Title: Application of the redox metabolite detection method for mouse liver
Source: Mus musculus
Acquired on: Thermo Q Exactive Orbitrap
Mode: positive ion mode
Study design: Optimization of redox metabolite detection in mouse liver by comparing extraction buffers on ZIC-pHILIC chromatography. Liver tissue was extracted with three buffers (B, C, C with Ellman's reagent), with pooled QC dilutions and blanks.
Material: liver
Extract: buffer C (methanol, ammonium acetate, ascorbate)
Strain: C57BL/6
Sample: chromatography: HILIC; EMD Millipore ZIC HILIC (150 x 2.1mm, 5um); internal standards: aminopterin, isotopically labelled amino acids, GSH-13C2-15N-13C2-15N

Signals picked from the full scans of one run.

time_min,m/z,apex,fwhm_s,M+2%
5.00,289.040,3.1e5,24,-
5.05,74.096,6.0e6,26,-
5.07,276.180,7.3e5,21,-
5.07,252.053,4.3e5,33,-
5.17,182.104,1.5e6,21,-
5.25,137.046,2.9e7,21,-
5.25,128.953,3.3e5,50,-
5.27,138.043,4.4e5,21,-
5.30,148.060,7.4e5,45,-
5.32,74.096,6.1e6,12,-
5.32,159.028,3.2e6,26,-
5.32,295.066,6.3e5,19,-
5.32,175.002,6.1e5,27,8
5.45,74.096,5.4e6,23,-
5.45,86.096,1.2e6,9,-
5.52,132.102,6.2e6,12,-
5.57,144.102,1.6e7,18,-
5.57,86.096,1.7e6,9,-
5.57,145.105,1.3e6,18,-
5.57,262.165,7.0e5,21,-
5.85,204.123,8.3e7,19,1
5.85,74.096,6.3e6,33,-
5.85,130.159,1.5e6,185,-
5.85,162.076,1.1e6,19,-
5.87,198.087,4.0e6,12,-
5.87,219.097,2.2e6,10,-
5.87,314.145,1.3e6,24,-
5.87,313.051,5.3e5,27,-
5.87,202.119,2.9e5,21,-
5.87,342.177,2.9e5,16,-
5.90,137.046,4.8e7,12,-
5.90,119.090,5.4e6,6,-
5.90,410.105,4.1e5,10,-
5.90,241.079,3.0e5,12,-
5.92,537.169,6.9e5,15,-
5.92,332.096,3.0e5,28,-
5.95,575.124,5.8e5,16,-
5.95,137.041,3.4e5,9,-
5.95,137.051,3.4e5,13,-
5.95,85.028,3.1e5,15,-
5.97,269.088,1.5e7,19,2
5.97,132.102,4.8e6,6,-
5.97,559.150,3.8e6,18,5
5.97,138.049,3.4e6,19,-
5.97,138.043,8.0e5,21,-
5.97,141.066,4.7e5,12,-
5.97,137.041,3.8e5,18,-
6.00,291.070,1.0e7,28,-
6.00,307.043,3.8e6,30,8
6.00,118.081,1.7e6,6,-
6.00,321.201,3.9e5,13,-
6.00,139.119,3.8e5,15,-
6.00,118.078,3.6e5,16,-
6.02,150.058,1.7e6,6,-
6.02,118.121,6.1e5,7,-
6.02,171.138,2.9e5,395,-
6.10,118.086,3.0e8,19,-
6.10,235.165,2.4e6,13,-
6.10,119.083,1.2e6,18,-
6.10,257.147,9.3e5,15,-
6.10,140.068,4.2e5,16,-
6.15,150.058,2.8e6,15,5
6.15,114.091,9.1e5,135,-
6.15,156.072,4.9e5,18,-
6.17,172.060,1.2e6,9,-
6.17,118.101,2.9e5,19,-
6.20,188.071,2.6e6,19,-
6.20,118.091,1.7e6,12,-
6.20,133.032,6.1e5,18,-
6.20,118.092,5.7e5,12,-
6.20,171.076,3.8e5,15,-
6.20,129.066,3.1e5,13,-
6.22,189.087,7.7e6,16,1
6.22,130.050,3.5e6,15,-
6.22,205.097,2.3e6,21,-
6.22,211.069,1.5e6,15,-
6.25,234.144,4.9e5,16,-
6.27,248.149,8.7e6,19,1
6.37,139.050,4.8e5,18,-
6.40,74.096,5.5e6,6,-
6.40,157.061,2.5e6,6,-
6.55,138.055,8.2e6,23,-
6.57,157.061,4.3e6,15,1
6.67,74.096,5.6e6,33,-
6.80,204.134,9.0e5,18,-
6.82,175.023,3.2e5,21,-
6.90,104.071,3.7e6,20,-
6.90,148.097,4.4e5,21,-
7.00,221.111,1.6e6,6,-
7.05,170.092,2.5e6,15,-
7.05,304.175,2.3e6,17,2
7.05,130.086,1.1e6,35,-
7.05,124.087,3.4e5,27,-
7.05,368.094,3.2e5,17,-
7.08,72.081,9.2e5,20,-
7.18,306.080,2.8e5,21,-
7.20,128.953,3.8e5,90,-
7.20,284.099,3.7e5,20,-
7.20,152.057,3.0e5,21,-
7.23,786.164,8.1e5,18,9
